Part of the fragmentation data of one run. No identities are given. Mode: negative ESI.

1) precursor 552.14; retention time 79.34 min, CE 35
- 203.86 (41)
- 219.79 (14)
- 221.93 (61)
- 260.23 (7)
- 402.57 (12)
- 407.10 (8)
- 420.10 (10)
- 454.87 (13)
- 456.30 (100)
- 460.78 (11)
- 462.15 (10)
- 505.46 (9)
- 507.13 (13)
- 508.59 (13)
- 514.26 (20)
- 516.14 (38)
- 530.60 (7)
- 533.65 (11)
- 534.33 (28)
- 536.66 (7)
- 537.75 (7)
- 542.94 (14)

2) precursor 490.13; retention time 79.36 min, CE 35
- 304.09 (3)
- 324.23 (2)
- 443.38 (2)
- 444.28 (6)
- 452.22 (2)
- 454.23 (100)
- 455.23 (2)
- 472.21 (3)

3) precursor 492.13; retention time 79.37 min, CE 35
- 411.11 (2)
- 415.89 (4)
- 419.21 (3)
- 445.62 (9)
- 446.36 (2)
- 447.48 (7)
- 454.17 (41)
- 455.16 (11)
- 456.22 (100)
- 457.28 (2)
- 474.17 (13)

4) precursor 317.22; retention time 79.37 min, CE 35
- 299.24 (100)
- 301.27 (3)

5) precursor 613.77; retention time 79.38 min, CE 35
- 249.09 (9)
- 271.03 (21)
- 317.04 (16)
- 341.32 (24)
- 368.95 (9)
- 416.98 (9)
- 461.26 (8)
- 513.56 (13)
- 515.24 (13)
- 517.16 (10)
- 522.18 (18)
- 524.65 (8)
- 525.27 (26)
- 535.57 (17)
- 545.04 (8)
- 548.55 (18)
- 550.10 (23)
- 551.65 (13)
- 567.26 (21)
- 577.23 (41)
- 595.28 (100)
- 596.02 (19)

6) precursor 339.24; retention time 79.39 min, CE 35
- 183.08 (18)
- 184.10 (6)
- 197.08 (3)
- 295.21 (6)
- 303.16 (5)
- 319.26 (3)
- 321.28 (100)
- 322.16 (4)
- 323.30 (13)
- 339.35 (4)

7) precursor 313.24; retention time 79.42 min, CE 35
- 141.02 (3)
- 169.06 (3)
- 183.25 (6)
- 184.16 (2)
- 185.04 (4)
- 199.17 (5)
- 201.11 (4)
- 210.74 (3)
- 223.14 (3)
- 227.02 (6)
- 241.12 (4)
- 249.13 (3)
- 251.30 (22)
- 253.42 (4)
- 267.21 (12)
- 268.22 (3)
- 269.26 (18)
- 277.16 (6)
- 293.30 (20)
- 295.12 (100)
- 296.22 (13)
- 297.25 (6)

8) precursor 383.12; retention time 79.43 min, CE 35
- 159.13 (5)
- 161.03 (2)
- 169.21 (2)
- 219.53 (3)
- 241.58 (3)
- 255.33 (3)
- 268.95 (6)
- 269.57 (3)
- 285.24 (2)
- 297.20 (6)
- 311.12 (7)
- 313.33 (3)
- 321.31 (5)
- 323.18 (68)
- 325.03 (2)
- 337.09 (5)
- 338.26 (5)
- 339.46 (9)
- 341.14 (100)
- 348.16 (3)
- 365.36 (21)
- 367.47 (4)

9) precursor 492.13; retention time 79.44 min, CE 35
- 212.97 (2)
- 325.01 (3)
- 396.30 (2)
- 399.72 (3)
- 406.54 (3)
- 423.93 (3)
- 431.91 (3)
- 445.76 (14)
- 454.21 (67)
- 455.34 (10)
- 456.35 (100)
- 457.20 (3)
- 469.70 (3)
- 473.60 (7)
- 474.31 (5)
- 477.32 (5)
- 488.97 (2)

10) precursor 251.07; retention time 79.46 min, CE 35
- 88.97 (9)
- 96.85 (7)
- 98.89 (8)
- 112.90 (21)
- 122.99 (5)
- 160.93 (27)
- 179.10 (9)
- 181.12 (17)
- 190.20 (5)
- 190.98 (5)
- 193.19 (5)
- 205.06 (7)
- 206.32 (8)
- 207.24 (21)
- 208.28 (12)
- 209.17 (25)
- 215.04 (13)
- 223.22 (26)
- 233.07 (30)
- 235.19 (4)
- 236.41 (5)
- 251.10 (100)

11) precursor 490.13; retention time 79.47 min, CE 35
- 401.40 (2)
- 443.62 (5)
- 444.85 (5)
- 452.40 (6)
- 454.18 (100)
- 455.36 (2)
- 472.02 (7)

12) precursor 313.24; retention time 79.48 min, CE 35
- 140.97 (3)
- 157.02 (3)
- 171.11 (5)
- 184.98 (12)
- 197.19 (8)
- 200.97 (6)
- 233.06 (3)
- 239.45 (5)
- 249.42 (5)
- 251.36 (29)
- 253.33 (4)
- 255.24 (7)
- 266.74 (3)
- 267.39 (17)
- 269.24 (33)
- 277.08 (9)
- 277.90 (3)
- 283.04 (4)
- 293.43 (30)
- 295.24 (100)
- 296.30 (11)
- 297.21 (6)

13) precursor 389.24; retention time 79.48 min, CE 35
- 157.17 (10)
- 159.01 (8)
- 191.03 (13)
- 201.13 (8)
- 205.07 (18)
- 219.33 (10)
- 247.25 (9)
- 251.46 (6)
- 269.52 (9)
- 287.21 (9)
- 295.21 (9)
- 303.33 (46)
- 315.18 (8)
- 317.40 (6)
- 343.16 (18)
- 345.07 (9)
- 345.97 (10)
- 347.20 (13)
- 353.10 (13)
- 371.33 (100)
- 372.36 (15)
- 373.54 (6)

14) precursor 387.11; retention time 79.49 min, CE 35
- 293.83 (2)
- 341.15 (100)
- 342.21 (3)
- 343.10 (4)
- 351.35 (6)
- 369.21 (26)
- 371.34 (9)

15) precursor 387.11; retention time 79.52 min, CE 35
- 293.13 (2)
- 306.97 (4)
- 315.13 (3)
- 325.43 (4)
- 341.23 (100)
- 342.35 (3)
- 343.27 (5)
- 350.54 (2)
- 368.03 (2)
- 369.29 (19)
- 371.28 (5)
- 372.51 (4)

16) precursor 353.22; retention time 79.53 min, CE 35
- 163.12 (4)
- 182.98 (4)
- 251.11 (3)
- 259.32 (24)
- 281.27 (4)
- 291.21 (3)
- 306.05 (2)
- 307.18 (12)
- 309.27 (13)
- 317.29 (10)
- 325.49 (3)
- 334.37 (5)
- 335.28 (100)
- 337.18 (29)

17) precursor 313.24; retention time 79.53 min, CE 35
- 183.29 (3)
- 185.12 (8)
- 197.36 (6)
- 198.97 (8)
- 201.13 (7)
- 213.37 (3)
- 223.34 (7)
- 249.43 (4)
- 251.30 (37)
- 253.31 (10)
- 254.07 (5)
- 255.09 (4)
- 257.43 (3)
- 265.13 (3)
- 267.26 (14)
- 269.22 (41)
- 277.17 (10)
- 293.42 (9)
- 294.12 (6)
- 295.30 (100)
- 296.41 (3)
- 297.46 (19)

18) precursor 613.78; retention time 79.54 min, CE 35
- 304.51 (47)
- 313.35 (74)
- 368.28 (58)
- 415.29 (26)
- 435.27 (40)
- 443.56 (48)
- 447.16 (33)
- 461.12 (31)
- 470.04 (40)
- 523.18 (34)
- 525.08 (37)
- 527.87 (33)
- 529.07 (41)
- 540.17 (42)
- 541.13 (34)
- 551.56 (100)
- 563.10 (62)
- 568.39 (43)
- 569.38 (46)
- 575.18 (79)
- 595.17 (34)
- 596.47 (81)

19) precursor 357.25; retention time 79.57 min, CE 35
- 229.12 (2)
- 243.29 (3)
- 285.12 (4)
- 287.21 (2)
- 311.21 (2)
- 313.30 (9)
- 315.39 (2)
- 322.10 (2)
- 323.24 (10)
- 338.82 (12)
- 339.44 (100)
- 341.38 (17)

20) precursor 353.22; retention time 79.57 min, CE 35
- 156.93 (3)
- 241.24 (3)
- 259.25 (26)
- 281.06 (3)
- 307.13 (4)
- 309.06 (5)
- 311.74 (3)
- 316.21 (3)
- 317.01 (8)
- 335.26 (100)
- 337.33 (19)
- 339.28 (3)

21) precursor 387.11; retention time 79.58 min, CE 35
- 215.39 (2)
- 313.40 (3)
- 341.21 (100)
- 343.14 (4)
- 345.12 (3)
- 353.32 (5)
- 359.28 (3)
- 369.21 (23)
- 370.06 (2)

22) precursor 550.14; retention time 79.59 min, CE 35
- 201.97 (19)
- 219.85 (39)
- 229.17 (4)
- 282.96 (5)
- 327.55 (10)
- 363.96 (5)
- 365.13 (4)
- 377.06 (5)
- 387.23 (4)
- 397.40 (13)
- 405.30 (7)
- 454.18 (100)
- 469.27 (7)
- 495.15 (8)
- 504.04 (32)
- 506.17 (5)
- 507.23 (5)
- 514.20 (43)
- 519.36 (6)
- 531.62 (15)
- 532.37 (8)
- 541.20 (7)

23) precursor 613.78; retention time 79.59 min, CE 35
- 318.13 (9)
- 331.08 (17)
- 332.09 (7)
- 369.40 (9)
- 379.49 (10)
- 399.97 (27)
- 418.81 (12)
- 461.32 (12)
- 473.42 (15)
- 488.75 (19)
- 517.15 (16)
- 533.11 (10)
- 540.06 (8)
- 541.57 (16)
- 560.12 (18)
- 567.29 (100)
- 569.24 (15)
- 577.37 (32)
- 578.35 (27)
- 583.11 (9)
- 595.01 (34)
- 596.16 (64)

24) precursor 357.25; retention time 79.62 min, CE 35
- 215.13 (2)
- 227.19 (2)
- 243.22 (3)
- 257.30 (3)
- 271.26 (3)
- 297.33 (3)
- 299.36 (4)
- 311.24 (2)
- 313.15 (6)
- 323.47 (12)
- 339.25 (100)
- 341.31 (18)

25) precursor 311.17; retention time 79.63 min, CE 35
- 169.91 (5)
- 182.99 (100)
- 184.04 (20)
- 185.10 (3)
- 197.02 (9)
- 198.06 (4)
- 199.11 (3)
- 209.15 (3)
- 211.11 (10)
- 211.91 (3)
- 239.30 (6)
- 247.22 (8)
- 249.29 (16)
- 251.38 (3)
- 267.20 (27)
- 268.04 (5)
- 269.21 (8)
- 275.25 (4)
- 283.23 (6)
- 293.23 (65)
- 294.12 (4)
- 311.38 (14)

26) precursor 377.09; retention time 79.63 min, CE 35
- 215.07 (3)
- 231.21 (4)
- 285.22 (2)
- 297.16 (6)
- 304.89 (4)
- 316.80 (5)
- 331.38 (3)
- 333.01 (4)
- 335.37 (4)
- 341.16 (100)
- 344.37 (10)
- 348.08 (2)
- 358.10 (7)
- 359.11 (33)

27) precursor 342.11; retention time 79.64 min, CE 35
- 112.99 (5)
- 125.91 (4)
- 144.12 (2)
- 161.13 (5)
- 161.97 (4)
- 178.96 (9)
- 179.94 (9)
- 187.02 (3)
- 192.96 (4)
- 221.40 (2)
- 229.55 (3)
- 271.41 (3)
- 279.34 (5)
- 297.30 (16)
- 298.27 (4)
- 306.36 (7)
- 309.40 (2)
- 323.35 (100)
- 324.18 (36)
- 325.26 (29)
- 326.45 (9)

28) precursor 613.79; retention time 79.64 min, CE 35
- 281.66 (15)
- 290.47 (10)
- 326.66 (16)
- 349.25 (29)
- 356.07 (12)
- 413.57 (19)
- 452.38 (11)
- 485.44 (10)
- 493.13 (30)
- 513.55 (15)
- 516.54 (20)
- 523.98 (15)
- 527.15 (12)
- 540.41 (17)
- 542.12 (26)
- 567.07 (24)
- 568.40 (19)
- 569.82 (24)
- 578.10 (20)
- 590.33 (12)
- 595.02 (100)
- 595.85 (42)

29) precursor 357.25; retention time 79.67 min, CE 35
- 173.10 (3)
- 213.11 (3)
- 215.15 (2)
- 243.27 (2)
- 259.15 (3)
- 271.04 (3)
- 283.11 (3)
- 285.28 (2)
- 297.34 (2)
- 299.40 (4)
- 311.01 (3)
- 315.30 (3)
- 321.25 (3)
- 323.29 (13)
- 339.37 (100)
- 341.25 (16)

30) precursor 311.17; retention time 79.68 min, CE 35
- 169.97 (5)
- 171.34 (3)
- 182.98 (95)
- 184.05 (22)
- 197.07 (4)
- 198.14 (6)
- 199.13 (3)
- 223.21 (3)
- 225.07 (6)
- 238.40 (3)
- 239.16 (10)
- 247.55 (3)
- 249.32 (18)
- 255.15 (4)
- 264.57 (2)
- 266.14 (3)
- 267.32 (27)
- 269.24 (4)
- 279.07 (4)
- 283.15 (12)
- 293.28 (100)
- 311.11 (9)

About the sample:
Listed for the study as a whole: food metagenome, blank sample
Acquired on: LTQ-FT (Thermo Fisher Scientific)
Sample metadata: organism: food metagenome; food: Lactic acid bacteria beverages
Dataset: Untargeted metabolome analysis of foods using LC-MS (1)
